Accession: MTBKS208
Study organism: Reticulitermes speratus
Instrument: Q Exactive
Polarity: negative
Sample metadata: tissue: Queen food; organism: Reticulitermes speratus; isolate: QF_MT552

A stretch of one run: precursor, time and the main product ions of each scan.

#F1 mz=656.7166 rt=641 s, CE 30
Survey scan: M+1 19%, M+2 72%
66.1734(186)
67.3185(224)
75.6631(233)
80.9305(213)
91.5712(496)
91.5773(1000)
99.6992(234)
109.8338(228)
152.6676(217)
161.1258(226)
245.3237(235)
452.6507(272)

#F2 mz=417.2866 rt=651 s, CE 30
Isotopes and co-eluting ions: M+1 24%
61.9867(592)
79.9269(685)
99.9240(1000)
104.9275(827)
279.1220(649)
401.3458(664)

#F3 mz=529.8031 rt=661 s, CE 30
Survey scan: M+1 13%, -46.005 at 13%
102.0610(864)
133.1468(836)
173.1598(824)
176.2239(925)
257.0656(893)
330.0396(1000)

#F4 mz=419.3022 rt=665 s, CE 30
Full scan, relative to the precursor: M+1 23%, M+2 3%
51.9288(615)
66.9657(646)
78.9358(661)
103.9195(835)
139.0162(771)
368.1736(1000)

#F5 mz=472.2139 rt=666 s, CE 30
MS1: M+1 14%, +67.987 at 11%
82.8773(445)
96.9595(390)
103.9188(1000)
108.1456(414)
112.0960(435)
136.9075(569)
146.9376(414)
302.0199(520)
325.1852(740)
355.1920(714)

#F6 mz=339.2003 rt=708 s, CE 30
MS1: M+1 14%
52.9931(20)
63.9232(22)
96.9581(34)
98.9541(26)
102.9472(66)
115.9192(32)
146.9371(139)
155.8539(25)
183.0105(66)
339.1998(1000)

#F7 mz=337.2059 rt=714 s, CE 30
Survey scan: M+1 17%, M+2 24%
96.9587(210)
102.9474(34)
103.9186(12)
146.9376(47)
162.9812(15)
191.9454(11)
206.9722(24)
281.9272(11)
337.2057(1000)

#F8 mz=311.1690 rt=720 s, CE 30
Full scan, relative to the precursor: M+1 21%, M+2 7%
63.0267(27)
82.0049(34)
93.9206(35)
103.9188(53)
142.1878(35)
174.9548(65)
183.0115(72)
292.8541(36)
311.1688(1000)

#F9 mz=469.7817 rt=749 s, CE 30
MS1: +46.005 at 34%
61.6226(210)
65.4645(223)
69.7197(236)
91.5769(1000)
132.5932(264)
194.0775(275)
337.8136(348)

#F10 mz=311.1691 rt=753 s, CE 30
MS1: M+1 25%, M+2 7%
59.8893(30)
64.9813(31)
103.9185(44)
174.9543(57)
182.1456(40)
183.0113(101)
194.9223(39)
311.1685(1000)

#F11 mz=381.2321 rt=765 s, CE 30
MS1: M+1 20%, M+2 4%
96.9586(213)
122.9742(12)
230.9859(11)
238.2085(10)
381.2317(1000)

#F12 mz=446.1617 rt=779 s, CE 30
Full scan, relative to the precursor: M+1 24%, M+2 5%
63.0903(157)
71.8861(185)
84.0759(196)
103.9189(426)
130.9909(586)
144.9905(529)
146.9734(529)
190.9639(1000)
227.2014(709)
285.1528(902)
329.1416(691)
330.1438(273)
373.1306(412)

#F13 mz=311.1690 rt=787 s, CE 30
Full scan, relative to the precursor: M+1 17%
103.9189(77)
146.9363(41)
174.9552(106)
183.0111(100)
311.1689(1000)

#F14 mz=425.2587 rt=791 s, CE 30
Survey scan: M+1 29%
96.9589(208)
122.9750(25)
130.9911(30)
180.9885(50)
380.9987(31)
425.2586(1000)

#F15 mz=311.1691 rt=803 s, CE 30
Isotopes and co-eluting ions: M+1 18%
103.9189(38)
120.9222(36)
158.9778(42)
174.9554(73)
183.0110(85)
267.3221(39)
311.1687(1000)

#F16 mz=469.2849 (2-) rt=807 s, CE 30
87.9241(118)
91.5755(117)
102.9472(41)
103.9188(522)
105.9347(46)
146.9374(47)
174.9552(52)
175.8491(151)
193.8599(395)
195.8754(165)
207.8382(56)
209.8551(53)
212.8780(62)
217.8598(77)
263.7749(268)
267.8049(46)
279.7696(618)
281.7846(45)
283.8008(1000)
297.7802(70)
301.8119(85)
469.2851(301)

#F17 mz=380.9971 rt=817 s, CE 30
155.1652(824)
180.9875(1000)
193.8680(945)
203.0768(780)
299.2443(875)
344.6793(827)

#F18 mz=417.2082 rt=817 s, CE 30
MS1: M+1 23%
71.0417(108)
101.0173(126)
145.0071(868)
177.1090(90)
188.9974(1000)
202.1587(109)
240.1791(98)
335.7442(97)
417.2076(954)

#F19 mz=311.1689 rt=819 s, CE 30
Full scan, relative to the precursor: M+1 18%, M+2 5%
54.9214(24)
54.9572(25)
130.9818(34)
158.9766(36)
174.9552(86)
183.0119(49)
199.8712(36)
262.7870(32)
311.1691(1000)

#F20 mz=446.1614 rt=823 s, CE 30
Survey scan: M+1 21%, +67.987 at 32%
51.9001(163)
60.8930(127)
103.9191(330)
104.9265(320)
115.9424(157)
123.1490(149)
126.8262(183)
130.9910(452)
134.0066(153)
144.9902(222)
146.9743(333)
190.9637(607)
194.9879(205)
227.2002(754)
285.1509(1000)
315.1256(200)
329.1407(543)
373.1309(340)

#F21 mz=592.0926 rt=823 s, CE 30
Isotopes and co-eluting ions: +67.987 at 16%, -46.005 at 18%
103.9189(456)
146.9374(809)
146.9729(238)
175.0282(210)
190.9283(288)
190.9625(1000)
274.3330(236)
285.1523(665)
286.1548(242)
329.1422(918)
373.1296(499)
412.4051(238)
446.1607(936)
447.1649(312)
475.8033(250)

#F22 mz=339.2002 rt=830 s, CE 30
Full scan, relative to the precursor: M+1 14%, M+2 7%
69.0879(30)
90.9320(40)
99.9247(41)
102.9471(81)
103.9191(69)
121.0787(52)
121.0881(38)
142.0963(37)
146.9374(137)
183.0112(52)
210.1706(40)
339.2004(1000)

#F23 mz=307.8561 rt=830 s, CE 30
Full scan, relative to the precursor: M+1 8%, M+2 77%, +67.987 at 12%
87.9238(206)
99.0087(104)
103.9189(1000)
111.9444(99)
123.9442(157)
134.9865(152)
146.9378(143)
178.9764(321)
193.8598(356)
195.8750(139)
214.9263(274)
260.9330(146)

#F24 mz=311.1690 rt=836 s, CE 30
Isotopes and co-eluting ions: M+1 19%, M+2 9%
60.9137(29)
103.9188(54)
174.9556(99)
183.0115(98)
199.8707(37)
311.1688(1000)

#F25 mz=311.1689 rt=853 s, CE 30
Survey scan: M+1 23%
99.9430(35)
174.9553(109)
199.8712(48)
311.1689(1000)

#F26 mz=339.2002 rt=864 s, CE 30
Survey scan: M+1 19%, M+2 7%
61.9870(42)
102.9474(38)
135.1553(32)
138.8672(33)
146.9375(97)
179.0010(35)
179.0199(31)
183.0114(89)
183.9130(33)
196.8874(32)
339.1995(1000)

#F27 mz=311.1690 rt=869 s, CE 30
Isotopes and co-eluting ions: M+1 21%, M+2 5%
59.0520(29)
71.0431(37)
74.0359(31)
86.8911(36)
103.9176(37)
174.9552(89)
183.0109(86)
199.8718(40)
311.1685(1000)

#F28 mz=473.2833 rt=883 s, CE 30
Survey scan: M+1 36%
57.9648(19)
84.9921(19)
174.9555(22)
384.3747(24)
473.2826(1000)

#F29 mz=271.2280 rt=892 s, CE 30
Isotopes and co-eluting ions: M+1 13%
59.0125(1000)
78.9018(304)
104.0782(272)
180.9746(524)
183.9125(348)
196.9695(502)
224.9653(554)
225.0021(352)
242.9751(706)
271.2283(967)

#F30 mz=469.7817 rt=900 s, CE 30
59.9887(500)
174.9556(1000)
317.1378(559)
391.8438(648)

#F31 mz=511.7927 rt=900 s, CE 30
53.6410(484)
82.3971(521)
82.6774(543)
91.5730(1000)
91.5777(681)
94.8960(480)
113.8206(556)
173.9252(780)
246.9129(549)
285.6434(619)

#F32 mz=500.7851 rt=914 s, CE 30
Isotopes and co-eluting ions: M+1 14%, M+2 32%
300.0567(851)
311.6715(927)
377.0328(836)
481.9385(1000)

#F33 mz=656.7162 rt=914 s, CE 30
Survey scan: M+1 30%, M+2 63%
62.3737(391)
66.1852(354)
91.5722(1000)
91.5780(978)
100.6325(408)
251.3276(504)
363.1347(476)
436.6031(523)

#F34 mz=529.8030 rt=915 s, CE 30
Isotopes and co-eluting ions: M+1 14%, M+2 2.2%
54.5180(174)
61.7054(204)
64.3653(203)
66.7572(204)
76.6311(194)
77.8638(242)
91.5766(1000)
137.4946(222)
171.7522(248)
207.0703(239)
289.8030(247)
297.8396(269)
463.5747(239)

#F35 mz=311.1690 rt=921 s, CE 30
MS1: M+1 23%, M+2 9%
103.9188(51)
157.8950(36)
158.9783(47)
174.9542(65)
183.0104(56)
283.8412(47)
311.1686(1000)

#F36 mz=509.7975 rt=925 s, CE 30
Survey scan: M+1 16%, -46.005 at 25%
52.0201(311)
55.9038(341)
75.1743(337)
91.5723(1000)
91.5786(781)
242.6895(490)
262.4326(410)
267.5276(432)
349.4259(383)

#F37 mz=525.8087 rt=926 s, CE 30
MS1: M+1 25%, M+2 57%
72.0516(619)
97.0137(759)
146.9367(844)
173.0065(867)
190.9277(876)
238.1832(783)
344.0744(770)
392.8100(850)
491.2591(1000)

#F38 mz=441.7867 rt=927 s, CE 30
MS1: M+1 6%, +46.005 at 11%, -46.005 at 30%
50.8659(221)
53.2373(252)
69.6726(251)
70.0703(238)
73.5050(341)
91.5727(1000)
91.5788(690)
92.2953(262)
101.6117(304)
113.2766(302)
115.5138(283)
131.5655(284)
150.9929(372)
217.6159(308)
370.9495(340)

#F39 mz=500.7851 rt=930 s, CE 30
59.8104(465)
66.2786(573)
66.5339(499)
91.5766(1000)
101.4127(559)
168.2997(664)

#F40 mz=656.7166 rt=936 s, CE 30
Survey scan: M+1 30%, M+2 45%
57.0880(591)
69.9576(694)
129.1476(888)
211.8916(808)
267.0964(1000)
356.0481(859)
578.9828(896)

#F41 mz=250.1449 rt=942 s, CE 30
87.9241(234)
90.9473(42)
103.9188(1000)
104.9269(196)
105.9347(86)
116.9991(109)
123.9451(229)
146.9378(57)
160.9895(546)
161.9921(65)
204.9796(214)
205.9849(45)
250.1447(384)

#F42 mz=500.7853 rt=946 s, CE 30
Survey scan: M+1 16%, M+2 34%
131.0152(815)
220.0069(758)
248.9963(1000)
419.9555(921)

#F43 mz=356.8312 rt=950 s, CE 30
598.5280(576)
1207.3568(785)
1707.4312(790)
1932.4683(843)
4222.0142(1000)

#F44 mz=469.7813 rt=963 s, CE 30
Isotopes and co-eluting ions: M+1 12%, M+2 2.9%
88.9830(578)
174.9553(1000)
192.1590(689)
192.1766(633)
244.8618(685)
252.0804(636)

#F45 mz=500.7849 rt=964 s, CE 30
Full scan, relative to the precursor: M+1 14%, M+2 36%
61.0364(840)
135.8791(955)
253.2762(1000)
269.8175(951)
292.2281(936)

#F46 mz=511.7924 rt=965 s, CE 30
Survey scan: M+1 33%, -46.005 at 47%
115.9192(874)
146.9381(881)
158.0928(664)
173.9250(1000)
243.2203(691)
362.2809(784)
435.9561(686)
461.1599(717)
508.1563(877)

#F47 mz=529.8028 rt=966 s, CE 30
109.9353(703)
220.9124(791)
259.7322(809)
473.1414(1000)
501.0932(898)
517.2441(940)

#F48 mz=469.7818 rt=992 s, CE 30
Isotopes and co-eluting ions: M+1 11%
50.9151(710)
51.0723(760)
62.0914(658)
100.1137(721)
174.9535(1000)
253.2768(865)
280.3190(896)

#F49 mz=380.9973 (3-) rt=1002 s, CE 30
91.5770(1000)
127.7067(343)
146.9366(432)
174.9547(518)
180.9885(498)
281.5858(469)
482.0295(456)
544.2264(490)
544.7624(434)
720.6760(425)
787.5056(402)

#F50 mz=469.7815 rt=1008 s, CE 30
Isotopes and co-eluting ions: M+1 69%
62.5703(508)
62.6632(458)
91.5725(817)
91.5776(1000)
96.5441(488)
103.9181(570)
130.5639(510)
146.9389(579)

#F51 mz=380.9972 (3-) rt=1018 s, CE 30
91.5726(753)
103.9188(621)
117.1703(482)
130.9916(467)
131.3613(429)
146.9371(599)
174.9551(1000)
190.9271(558)
212.0529(417)
218.4495(465)
278.8887(495)
351.1494(451)
434.7662(421)
477.2206(527)
697.9055(532)
708.7039(498)
965.6523(512)
